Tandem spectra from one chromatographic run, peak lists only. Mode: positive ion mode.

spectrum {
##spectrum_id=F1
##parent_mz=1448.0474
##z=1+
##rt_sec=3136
# m/z (Th), Relative
1430.1205, 13
1389.0033, 25
882.5714, 14
810.6912, 11
798.7385, 12
796.8395, 18
782.6445, 14
772.9360, 19
759.7388, 13
758.6714, 53
743.6023, 11
732.5735, 27
690.5674, 100
666.5427, 10
}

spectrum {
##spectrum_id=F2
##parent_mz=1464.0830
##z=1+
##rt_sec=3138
# m/z (Th), Relative
1405.0182, 8
942.6438, 10
941.6809, 14
915.6482, 6
772.6449, 9
759.6210, 14
758.6091, 89
746.7140, 14
732.5513, 100
720.5247, 9
706.5928, 73
705.8239, 8
}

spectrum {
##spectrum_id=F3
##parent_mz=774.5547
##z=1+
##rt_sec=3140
# m/z (Th), Relative
756.6392, 69
715.6345, 35
714.7308, 10
633.5354, 19
390.2092, 5
389.3809, 14
388.3692, 6
387.3824, 5
385.2974, 5
184.0361, 100
}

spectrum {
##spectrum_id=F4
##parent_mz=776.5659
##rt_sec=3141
# m/z (Th), Relative
758.6149, 59
741.1527, 22
733.5424, 14
717.5554, 40
679.4199, 11
635.7114, 69
607.6479, 10
576.6951, 10
509.3721, 12
496.3525, 29
392.6920, 19
387.4376, 13
185.1627, 10
184.0952, 100
}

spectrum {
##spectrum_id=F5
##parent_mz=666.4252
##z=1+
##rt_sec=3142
# m/z (Th), Relative
649.7051, 6
648.4247, 32
610.4860, 6
607.4461, 8
542.3018, 5
428.3967, 6
410.2723, 5
338.3150, 6
183.9364, 100
}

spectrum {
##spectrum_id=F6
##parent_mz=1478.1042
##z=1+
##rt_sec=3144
# m/z (Th), Relative
1419.0228, 6
941.5966, 5
903.7104, 6
772.5369, 17
758.5454, 100
734.5004, 13
720.5288, 86
}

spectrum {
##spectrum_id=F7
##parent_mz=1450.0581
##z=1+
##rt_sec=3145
# m/z (Th), Relative
1407.0072, 11
1282.9963, 11
916.7455, 50
915.6461, 77
790.4452, 13
772.8917, 14
759.5983, 20
758.6349, 98
733.6486, 40
732.6396, 30
718.5286, 47
717.7169, 36
692.6196, 100
691.5411, 21
}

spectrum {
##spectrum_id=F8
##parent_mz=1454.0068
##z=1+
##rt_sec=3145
# m/z (Th), Relative
1436.9664, 23
1436.1011, 33
1408.0955, 67
1395.1299, 30
758.6456, 100
734.5752, 41
733.6749, 64
732.6503, 58
722.6527, 25
721.5486, 65
720.6444, 44
696.5251, 24
623.6304, 38
549.5095, 15
}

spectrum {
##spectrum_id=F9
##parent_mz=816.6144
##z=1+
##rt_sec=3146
# m/z (Th), Relative
798.5381, 5
759.3488, 4
758.5846, 71
675.5143, 71
631.5760, 100
630.6123, 11
629.6256, 7
184.0459, 11
}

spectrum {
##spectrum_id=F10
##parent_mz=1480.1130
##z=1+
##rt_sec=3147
# m/z (Th), Relative
1420.9982, 13
942.7140, 9
774.6139, 9
773.6322, 15
772.5826, 13
760.5710, 68
759.5583, 100
758.5476, 62
736.6237, 7
735.6366, 12
734.6674, 7
722.5629, 44
721.5435, 99
720.5253, 51
}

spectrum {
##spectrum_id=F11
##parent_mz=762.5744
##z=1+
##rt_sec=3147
# m/z (Th), Relative
187.0799, 10
186.0762, 39
185.0756, 35
184.0719, 100
}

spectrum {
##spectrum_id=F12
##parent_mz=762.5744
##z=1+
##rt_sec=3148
# m/z (Th), Relative
744.5530, 13
621.5125, 9
524.3769, 5
187.0099, 12
186.0081, 41
185.0073, 40
184.0352, 100
}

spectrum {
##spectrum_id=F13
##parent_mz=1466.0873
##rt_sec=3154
# m/z (Th), Relative
1407.1063, 12
774.6752, 11
773.6420, 16
760.5786, 66
759.5853, 100
758.5919, 37
734.5558, 28
733.5756, 34
732.6255, 22
722.5968, 12
721.5581, 11
708.5399, 40
707.5392, 82
706.5228, 54
}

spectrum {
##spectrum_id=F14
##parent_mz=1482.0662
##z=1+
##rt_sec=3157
# m/z (Th), Relative
905.5487, 11
775.7329, 20
762.5741, 28
761.5895, 63
760.5687, 100
759.6407, 52
758.9905, 12
736.7938, 14
735.7020, 11
724.5786, 16
723.5654, 64
722.6095, 72
721.5593, 81
720.5853, 21
}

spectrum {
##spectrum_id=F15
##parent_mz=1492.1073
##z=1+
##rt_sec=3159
# m/z (Th), Relative
1433.0389, 10
916.7067, 5
774.5983, 10
773.5529, 15
772.5590, 7
760.5378, 56
759.5687, 100
758.5495, 53
748.5844, 8
747.5258, 14
746.5094, 7
734.5460, 54
733.5498, 82
732.5280, 56
}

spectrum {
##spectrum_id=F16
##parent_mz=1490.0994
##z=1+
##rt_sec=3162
# m/z (Th), Relative
1432.1338, 9
942.6929, 8
941.7249, 5
916.7242, 6
773.6553, 13
772.6087, 12
759.6070, 99
758.5943, 100
747.5909, 13
746.5961, 13
733.5698, 88
732.5773, 100
}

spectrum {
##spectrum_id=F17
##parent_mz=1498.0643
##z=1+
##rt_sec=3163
# m/z (Th), Relative
1439.0339, 8
991.7467, 12
941.6691, 12
822.5714, 21
808.5958, 100
772.7202, 16
766.6650, 39
759.2690, 7
758.5534, 75
754.5974, 11
746.7604, 7
740.5538, 78
732.5907, 25
690.6003, 69
}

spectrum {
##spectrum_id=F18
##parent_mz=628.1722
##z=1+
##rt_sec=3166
# m/z (Th), Relative
610.8990, 14
579.0536, 6
341.2602, 8
313.0816, 14
312.0233, 7
311.0337, 13
239.0238, 55
238.0178, 35
237.0259, 100
}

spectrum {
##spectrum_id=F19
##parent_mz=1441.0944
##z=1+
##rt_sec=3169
# m/z (Th), Relative
1383.1235, 10
905.6959, 5
904.7375, 6
736.6095, 8
735.6650, 13
734.5618, 7
722.5480, 63
721.6056, 100
720.6264, 56
}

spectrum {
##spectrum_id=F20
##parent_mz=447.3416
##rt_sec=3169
# m/z (Th), Relative
431.1059, 7
307.1393, 33
289.0723, 100
148.9199, 6
141.0509, 73
85.0748, 20
}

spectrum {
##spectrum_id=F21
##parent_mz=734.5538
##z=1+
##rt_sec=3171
# m/z (Th), Relative
350.2305, 4
186.0346, 11
185.0141, 30
184.0292, 100
}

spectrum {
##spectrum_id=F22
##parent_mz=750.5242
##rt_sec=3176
# m/z (Th), Relative
732.5515, 40
609.5577, 17
390.2410, 52
389.2335, 100
388.2587, 57
363.3281, 15
362.2433, 23
361.3373, 10
184.0183, 11
}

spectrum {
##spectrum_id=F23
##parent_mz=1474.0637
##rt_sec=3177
# m/z (Th), Relative
1415.0428, 18
967.7177, 13
784.6008, 79
783.4265, 82
768.5852, 17
758.7312, 54
754.5713, 100
742.5112, 36
720.4758, 45
716.7400, 25
715.9823, 13
692.6342, 16
691.6949, 27
690.5781, 79
}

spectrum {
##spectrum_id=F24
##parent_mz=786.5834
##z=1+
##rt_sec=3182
# m/z (Th), Relative
768.4600, 4
743.3851, 7
645.5509, 10
185.9892, 10
184.9882, 28
184.0086, 100
}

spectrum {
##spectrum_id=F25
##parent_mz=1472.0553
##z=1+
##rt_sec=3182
# m/z (Th), Relative
1454.0665, 6
1413.1110, 8
924.0986, 5
796.7715, 7
782.6373, 100
766.6000, 4
740.6996, 7
714.5316, 10
704.5809, 12
690.6504, 88
}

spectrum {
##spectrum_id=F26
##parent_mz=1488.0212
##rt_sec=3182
# m/z (Th), Relative
1429.0654, 9
965.6266, 10
808.5990, 8
796.6951, 14
782.6449, 100
772.6128, 19
768.7410, 29
758.6281, 68
734.6646, 10
732.5601, 15
730.5858, 93
720.5525, 28
706.5905, 66
703.7144, 9
}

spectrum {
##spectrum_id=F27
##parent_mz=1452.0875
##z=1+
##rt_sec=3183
# m/z (Th), Relative
915.5079, 6
903.6564, 6
746.5749, 14
734.5758, 14
732.5225, 100
720.5186, 95
}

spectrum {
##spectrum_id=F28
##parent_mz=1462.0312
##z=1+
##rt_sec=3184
# m/z (Th), Relative
942.5906, 83
941.6549, 40
773.6146, 30
772.7762, 20
759.6693, 95
758.5643, 92
742.1342, 21
732.6372, 29
730.6471, 33
721.8561, 28
718.7794, 25
704.6312, 100
703.7098, 61
364.3970, 20
}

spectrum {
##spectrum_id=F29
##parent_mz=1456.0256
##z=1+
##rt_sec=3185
# m/z (Th), Relative
1439.2952, 20
882.4517, 100
748.6995, 26
741.5160, 21
740.5332, 38
736.7270, 43
735.4789, 66
734.5881, 41
722.6620, 28
716.7213, 17
600.5643, 37
599.4325, 26
576.5665, 36
575.5665, 40
}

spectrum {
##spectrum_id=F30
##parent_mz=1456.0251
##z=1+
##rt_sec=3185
# m/z (Th), Relative
1410.0568, 29
766.5488, 32
748.7979, 30
740.4266, 45
736.6166, 25
735.6064, 100
734.6023, 94
733.5881, 35
732.6050, 18
723.5623, 74
722.5728, 62
721.6016, 96
599.6099, 37
575.6799, 36
}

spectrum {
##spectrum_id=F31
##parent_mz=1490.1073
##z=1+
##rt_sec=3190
# m/z (Th), Relative
1431.0555, 5
941.5780, 7
784.6774, 6
772.5720, 14
758.6187, 100
746.5498, 13
732.6098, 84
706.5985, 5
}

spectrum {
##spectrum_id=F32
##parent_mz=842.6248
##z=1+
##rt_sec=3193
# m/z (Th), Relative
657.5673, 100
656.5893, 13
655.5793, 9
183.9771, 19
}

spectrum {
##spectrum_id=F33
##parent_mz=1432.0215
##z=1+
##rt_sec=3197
# m/z (Th), Relative
1291.2023, 5
883.4680, 6
772.7767, 6
716.5035, 63
715.8444, 21
674.3107, 4
575.5461, 100
}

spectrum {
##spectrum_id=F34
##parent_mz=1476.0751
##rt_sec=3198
# m/z (Th), Relative
1417.1323, 15
968.7441, 12
800.8099, 11
799.6127, 15
786.7063, 56
785.6719, 100
784.6989, 42
758.6428, 18
756.6354, 16
744.6766, 9
732.4812, 13
692.6373, 40
691.5865, 49
690.6265, 48
}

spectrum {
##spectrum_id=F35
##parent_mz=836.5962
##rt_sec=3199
# m/z (Th), Relative
652.2695, 4
651.5176, 93
185.9612, 8
184.9277, 22
183.9786, 100
}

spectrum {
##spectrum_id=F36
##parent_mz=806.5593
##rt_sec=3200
# m/z (Th), Relative
747.5159, 100
623.5485, 18
184.0426, 48
}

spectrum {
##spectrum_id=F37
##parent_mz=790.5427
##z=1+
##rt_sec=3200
# m/z (Th), Relative
649.5234, 100
605.5925, 65
184.0031, 10
}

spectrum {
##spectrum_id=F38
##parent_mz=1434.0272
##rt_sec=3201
# m/z (Th), Relative
1416.0243, 33
886.0812, 13
834.7667, 14
833.8340, 15
784.8181, 17
758.7230, 31
718.6794, 68
717.6565, 74
716.5770, 39
676.4050, 10
664.6289, 14
577.4970, 38
576.5254, 98
575.4905, 100
}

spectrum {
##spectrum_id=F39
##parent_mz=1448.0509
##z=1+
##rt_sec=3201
# m/z (Th), Relative
941.7465, 11
772.6036, 13
758.5597, 100
704.5845, 11
690.5567, 71
}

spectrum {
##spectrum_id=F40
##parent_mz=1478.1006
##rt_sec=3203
# m/z (Th), Relative
1419.1841, 5
941.6682, 5
903.6641, 5
772.5881, 12
759.2863, 4
758.5711, 100
734.6090, 14
720.5925, 91
}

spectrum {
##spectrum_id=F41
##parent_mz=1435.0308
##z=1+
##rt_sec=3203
# m/z (Th), Relative
1340.9478, 39
758.5876, 49
747.5303, 40
746.7457, 67
732.5785, 81
719.6556, 76
716.6937, 93
706.5751, 35
704.7985, 99
690.6234, 63
678.5532, 100
651.5305, 58
650.3007, 36
575.6215, 51
}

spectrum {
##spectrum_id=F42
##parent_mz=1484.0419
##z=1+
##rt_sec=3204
# m/z (Th), Relative
908.6210, 33
882.3837, 18
778.5667, 28
768.6699, 69
767.5850, 52
766.5443, 32
725.7622, 23
700.5223, 33
692.6508, 21
626.7295, 87
625.5258, 100
577.5984, 70
576.6390, 65
575.4240, 44
}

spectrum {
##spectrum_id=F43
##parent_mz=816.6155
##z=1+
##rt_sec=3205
# m/z (Th), Relative
798.5911, 12
758.5984, 10
675.5011, 43
631.5629, 100
184.0257, 13
}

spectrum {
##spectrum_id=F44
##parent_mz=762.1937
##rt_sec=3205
# m/z (Th), Relative
621.4784, 10
186.0760, 23
185.0753, 28
184.0717, 100
164.0070, 5
}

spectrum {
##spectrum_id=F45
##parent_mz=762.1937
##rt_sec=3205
# m/z (Th), Relative
719.5715, 26
621.4877, 48
447.2461, 15
446.2320, 8
445.2596, 8
373.1658, 24
372.1685, 12
371.0794, 22
357.0787, 16
356.0414, 8
355.1131, 15
186.0469, 27
185.0166, 26
184.0331, 100
}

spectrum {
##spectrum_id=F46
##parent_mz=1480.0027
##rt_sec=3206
# m/z (Th), Relative
1421.0803, 18
790.6857, 17
774.6833, 9
773.6564, 13
760.5706, 63
759.5953, 100
758.6012, 58
746.7049, 10
735.6599, 12
734.7355, 8
722.6907, 37
721.5581, 72
720.6050, 47
690.5830, 8
}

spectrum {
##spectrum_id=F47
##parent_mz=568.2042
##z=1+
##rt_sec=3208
# m/z (Th), Relative
551.2521, 5
461.2208, 6
447.1186, 10
387.1929, 7
313.1149, 14
312.0468, 9
311.0938, 11
239.0471, 76
238.0693, 45
237.0800, 100
}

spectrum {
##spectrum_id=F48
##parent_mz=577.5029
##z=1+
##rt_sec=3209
# m/z (Th), Relative
521.5676, 25
503.5651, 43
321.2596, 92
320.2756, 100
319.2508, 59
265.1744, 65
264.1732, 72
263.2700, 66
246.2590, 22
240.1931, 52
239.2268, 39
176.1427, 23
175.1608, 22
135.1078, 21
}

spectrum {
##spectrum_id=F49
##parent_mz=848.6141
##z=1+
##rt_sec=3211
# m/z (Th), Relative
848.6083, 7
830.6715, 10
790.5719, 6
788.4833, 16
566.2008, 5
564.1682, 4
184.0144, 100
}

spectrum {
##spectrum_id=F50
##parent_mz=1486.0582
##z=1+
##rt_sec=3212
# m/z (Th), Relative
966.7388, 77
784.5638, 79
782.5289, 74
780.5437, 47
769.2950, 34
766.6271, 100
758.5366, 32
754.5649, 55
728.6604, 51
720.5749, 50
704.7023, 45
702.4990, 42
628.6698, 36
627.4620, 42
}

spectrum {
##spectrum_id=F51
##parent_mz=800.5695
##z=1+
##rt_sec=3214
# m/z (Th), Relative
783.6221, 4
782.5958, 91
741.6022, 34
740.5826, 24
659.5579, 35
617.5951, 11
615.5869, 4
415.2362, 5
184.0401, 100
}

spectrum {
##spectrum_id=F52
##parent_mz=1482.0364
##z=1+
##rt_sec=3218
# m/z (Th), Relative
805.6165, 7
792.6243, 17
791.7479, 15
790.7095, 54
766.4764, 100
750.8154, 11
747.7501, 9
716.6498, 32
706.6932, 17
692.6041, 39
691.9840, 8
690.7969, 7
625.6130, 73
575.5714, 37
}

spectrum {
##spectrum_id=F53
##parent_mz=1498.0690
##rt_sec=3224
# m/z (Th), Relative
1439.1494, 13
808.6161, 18
806.5941, 22
805.6079, 16
792.6454, 78
791.7037, 100
790.6672, 42
766.5262, 15
732.5931, 12
721.5698, 12
708.6143, 35
707.5720, 48
706.5727, 42
692.7477, 13
}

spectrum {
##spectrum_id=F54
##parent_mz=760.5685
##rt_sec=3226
# m/z (Th), Relative
371.0390, 5
355.0937, 4
185.9644, 11
185.0047, 25
183.9988, 100
}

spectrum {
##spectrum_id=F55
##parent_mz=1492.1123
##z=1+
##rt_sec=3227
# m/z (Th), Relative
1433.1807, 5
929.6162, 5
785.7217, 5
760.6058, 23
759.5961, 16
758.6147, 10
746.6196, 100
734.5934, 10
733.5792, 14
732.6031, 8
707.6266, 4
}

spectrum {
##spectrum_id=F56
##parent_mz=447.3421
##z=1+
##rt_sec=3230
# m/z (Th), Relative
307.1146, 29
289.0854, 100
148.9427, 5
141.0819, 63
99.0907, 15
85.0781, 17
}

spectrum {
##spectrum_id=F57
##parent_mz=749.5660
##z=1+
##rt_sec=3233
# m/z (Th), Relative
186.0760, 25
185.0752, 35
184.0717, 100
124.9988, 8
}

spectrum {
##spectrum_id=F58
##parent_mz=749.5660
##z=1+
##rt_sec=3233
# m/z (Th), Relative
731.5912, 44
391.2707, 11
390.2216, 10
389.2396, 9
388.2239, 14
386.2275, 38
385.2446, 23
365.2247, 71
364.2269, 91
363.2471, 7
362.2507, 9
185.9906, 30
184.9928, 42
184.0249, 100
}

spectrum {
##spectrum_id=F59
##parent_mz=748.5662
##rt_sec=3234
# m/z (Th), Relative
186.0761, 10
185.0754, 25
184.0718, 100
}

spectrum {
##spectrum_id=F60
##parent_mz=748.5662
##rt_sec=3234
# m/z (Th), Relative
730.5248, 14
390.2161, 6
388.1942, 7
385.2296, 32
364.2275, 68
362.2923, 6
185.9858, 10
185.0010, 27
184.0249, 100
}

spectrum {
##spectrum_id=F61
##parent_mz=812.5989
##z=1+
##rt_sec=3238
# m/z (Th), Relative
794.6062, 11
753.4700, 77
671.6060, 4
627.4965, 6
186.0571, 9
184.9776, 23
183.9886, 100
}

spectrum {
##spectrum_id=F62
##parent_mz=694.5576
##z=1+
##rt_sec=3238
# m/z (Th), Relative
186.0760, 12
185.0754, 26
184.0718, 100
}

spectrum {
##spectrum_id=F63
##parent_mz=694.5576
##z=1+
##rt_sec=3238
# m/z (Th), Relative
185.9825, 15
184.9973, 33
184.0263, 100
}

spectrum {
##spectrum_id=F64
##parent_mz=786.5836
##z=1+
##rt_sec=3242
# m/z (Th), Relative
185.9937, 12
184.9811, 25
184.0158, 100
}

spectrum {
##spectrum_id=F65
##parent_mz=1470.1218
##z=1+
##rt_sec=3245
# m/z (Th), Relative
1411.1697, 6
919.7340, 5
918.7473, 6
750.5952, 8
749.6576, 15
748.6034, 8
736.5880, 54
735.5834, 100
734.6023, 53
}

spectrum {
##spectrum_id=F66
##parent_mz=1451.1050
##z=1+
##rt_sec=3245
# m/z (Th), Relative
1393.0295, 6
917.6083, 8
748.5636, 13
736.5756, 9
735.5408, 16
734.5660, 67
732.7098, 12
718.5900, 100
717.5441, 15
716.5724, 9
}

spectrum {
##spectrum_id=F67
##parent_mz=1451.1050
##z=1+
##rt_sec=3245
# m/z (Th), Relative
1392.0804, 8
918.7418, 11
917.7173, 8
900.6359, 6
899.6426, 5
749.6791, 11
748.7258, 16
735.6194, 100
734.5940, 94
731.5543, 14
730.6331, 14
717.5536, 85
716.5618, 87
}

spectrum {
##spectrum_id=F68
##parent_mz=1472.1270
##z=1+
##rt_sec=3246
# m/z (Th), Relative
186.0760, 12
185.0753, 22
184.0717, 100
124.9988, 4
}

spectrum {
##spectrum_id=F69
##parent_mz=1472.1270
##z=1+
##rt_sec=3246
# m/z (Th), Relative
1413.0618, 7
920.5918, 6
919.6409, 6
752.6060, 5
751.5760, 10
750.6824, 15
749.5750, 11
738.5531, 24
737.5477, 76
736.5664, 100
735.5919, 70
734.6117, 26
}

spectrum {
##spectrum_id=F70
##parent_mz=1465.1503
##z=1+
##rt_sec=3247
# m/z (Th), Relative
917.6154, 100
837.8455, 5
748.6699, 10
734.5906, 67
731.6202, 57
}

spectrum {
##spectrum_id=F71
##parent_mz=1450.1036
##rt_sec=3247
# m/z (Th), Relative
1391.1720, 5
917.5763, 7
899.6915, 4
748.6002, 14
734.5868, 100
730.6827, 12
716.5581, 86
}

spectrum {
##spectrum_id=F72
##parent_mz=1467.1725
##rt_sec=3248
# m/z (Th), Relative
921.8994, 12
919.7605, 42
918.7109, 40
917.7172, 4
914.7206, 8
749.5151, 9
747.4980, 6
746.6370, 14
736.8632, 13
735.6802, 100
734.6956, 29
733.5978, 46
732.4979, 78
532.6648, 7
}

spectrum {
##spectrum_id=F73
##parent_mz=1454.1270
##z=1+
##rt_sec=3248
# m/z (Th), Relative
1395.0798, 10
918.6278, 13
750.6196, 8
749.6738, 9
748.5989, 9
737.4993, 11
736.5704, 28
735.5668, 84
734.6165, 63
733.8080, 14
732.6981, 8
720.6019, 94
719.5806, 100
718.6465, 67
}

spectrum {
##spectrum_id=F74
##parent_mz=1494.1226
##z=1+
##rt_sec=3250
# m/z (Th), Relative
942.9462, 5
917.7449, 6
882.3773, 5
859.6135, 4
774.6328, 32
773.5372, 12
760.6617, 100
759.6423, 70
758.6067, 42
750.8821, 7
748.5701, 10
736.6106, 28
735.6675, 47
734.6096, 86
}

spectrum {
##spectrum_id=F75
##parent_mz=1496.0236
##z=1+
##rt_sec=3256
# m/z (Th), Relative
1437.2571, 26
1128.6361, 40
945.6755, 25
884.7039, 18
762.6614, 62
761.7269, 100
760.8962, 86
759.6163, 65
748.7164, 53
738.9669, 21
737.9467, 19
736.6880, 42
735.5764, 73
734.7904, 90
}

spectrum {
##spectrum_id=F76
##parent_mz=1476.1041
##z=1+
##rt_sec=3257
# m/z (Th), Relative
1418.1012, 9
926.7271, 6
925.9497, 7
918.7739, 10
917.6204, 10
757.6519, 13
756.6186, 11
749.6761, 10
748.6194, 10
743.5475, 94
742.5956, 87
735.5833, 100
734.5470, 93
502.1745, 5
}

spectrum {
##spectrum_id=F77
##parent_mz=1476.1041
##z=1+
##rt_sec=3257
# m/z (Th), Relative
1417.0675, 9
925.6842, 5
917.6154, 10
756.5527, 11
748.5859, 11
742.5333, 91
734.5635, 100
}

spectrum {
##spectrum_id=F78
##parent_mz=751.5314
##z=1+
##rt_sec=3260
# m/z (Th), Relative
733.6234, 63
389.2016, 5
388.2515, 25
387.2400, 37
386.2639, 24
385.2633, 5
367.2791, 22
366.2866, 91
365.3283, 100
364.3604, 54
267.1912, 4
184.0934, 13
}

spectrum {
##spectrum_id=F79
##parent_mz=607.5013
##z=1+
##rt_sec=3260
# m/z (Th), Relative
590.5526, 8
589.5651, 12
551.3235, 23
279.9988, 4
279.2489, 100
261.2279, 5
223.1734, 4
135.1077, 4
}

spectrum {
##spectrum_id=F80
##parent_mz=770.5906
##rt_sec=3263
# m/z (Th), Relative
727.4583, 100
647.5559, 11
629.5562, 19
505.2427, 9
386.2075, 5
186.0716, 5
185.0083, 18
183.9787, 57
}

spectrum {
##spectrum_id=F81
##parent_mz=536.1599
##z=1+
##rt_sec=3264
# m/z (Th), Relative
415.0339, 41
359.0256, 15
344.9739, 24
341.0155, 7
299.0595, 100
281.0490, 52
239.0929, 6
223.0619, 9
221.0827, 10
167.0542, 15
149.0437, 46
}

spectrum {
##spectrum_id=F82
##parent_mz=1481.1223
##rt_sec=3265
# m/z (Th), Relative
1113.7709, 40
985.7913, 34
918.6194, 21
760.4417, 5
749.5422, 28
747.5182, 29
746.6494, 78
745.6426, 11
737.4620, 13
735.7983, 75
734.6155, 100
}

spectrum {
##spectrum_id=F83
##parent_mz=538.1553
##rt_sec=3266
# m/z (Th), Relative
505.1024, 21
417.0313, 90
416.0341, 14
361.0233, 23
346.9720, 17
301.0567, 100
300.0598, 36
299.0591, 88
283.0461, 49
282.0493, 20
281.0489, 45
167.0541, 22
151.0404, 18
149.0437, 67
}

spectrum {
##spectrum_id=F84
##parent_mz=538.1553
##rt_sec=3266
# m/z (Th), Relative
521.1215, 100
505.1392, 34
283.0283, 13
282.0270, 5
281.0334, 9
}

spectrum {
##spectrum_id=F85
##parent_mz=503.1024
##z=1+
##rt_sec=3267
# m/z (Th), Relative
415.0336, 31
359.0257, 24
344.9736, 54
341.0156, 9
326.9635, 8
299.0592, 87
281.0486, 46
264.2687, 4
239.0928, 12
221.0828, 19
167.0540, 38
149.0436, 100
}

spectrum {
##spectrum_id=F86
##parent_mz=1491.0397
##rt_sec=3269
# m/z (Th), Relative
1432.1572, 10
806.7660, 5
759.6912, 4
758.8955, 6
758.2773, 5
757.6150, 100
756.5158, 73
750.6090, 4
749.5663, 7
748.7099, 24
698.7100, 12
697.4840, 29
573.3286, 7
552.2327, 7
}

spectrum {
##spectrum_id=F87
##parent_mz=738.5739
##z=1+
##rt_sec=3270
# m/z (Th), Relative
187.0798, 12
186.0761, 51
185.0754, 44
184.0718, 100
124.9991, 4
}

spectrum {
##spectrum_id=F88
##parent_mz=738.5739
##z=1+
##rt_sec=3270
# m/z (Th), Relative
187.0623, 13
186.0270, 52
185.0376, 46
183.9962, 100
}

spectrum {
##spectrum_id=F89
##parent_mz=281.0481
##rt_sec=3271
# m/z (Th), Relative
266.9772, 23
263.1972, 100
245.1973, 8
225.2379, 14
224.1089, 7
173.0271, 4
163.1932, 6
149.0708, 7
139.0627, 5
81.0686, 6
}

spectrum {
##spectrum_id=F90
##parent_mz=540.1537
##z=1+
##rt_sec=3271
# m/z (Th), Relative
419.0292, 53
417.0301, 18
348.9679, 17
346.9708, 18
303.0531, 41
302.0566, 34
301.0564, 100
300.0597, 29
299.0593, 25
284.0460, 19
283.0458, 53
167.0541, 20
151.0403, 35
149.0435, 53
}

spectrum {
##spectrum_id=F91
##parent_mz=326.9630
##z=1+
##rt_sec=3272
# m/z (Th), Relative
326.9620, 100
311.9400, 3
296.9122, 1
250.9704, 1
151.9241, 1
132.8841, 1
120.0376, 1
98.9834, 2
93.9312, 1
}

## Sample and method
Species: Mus musculus
Sample: method: LC-MS/MS lipidomics, HSS T3 column, Velos Orbitrap, positive mode; material: lung; strain: C57BL/6J
Study: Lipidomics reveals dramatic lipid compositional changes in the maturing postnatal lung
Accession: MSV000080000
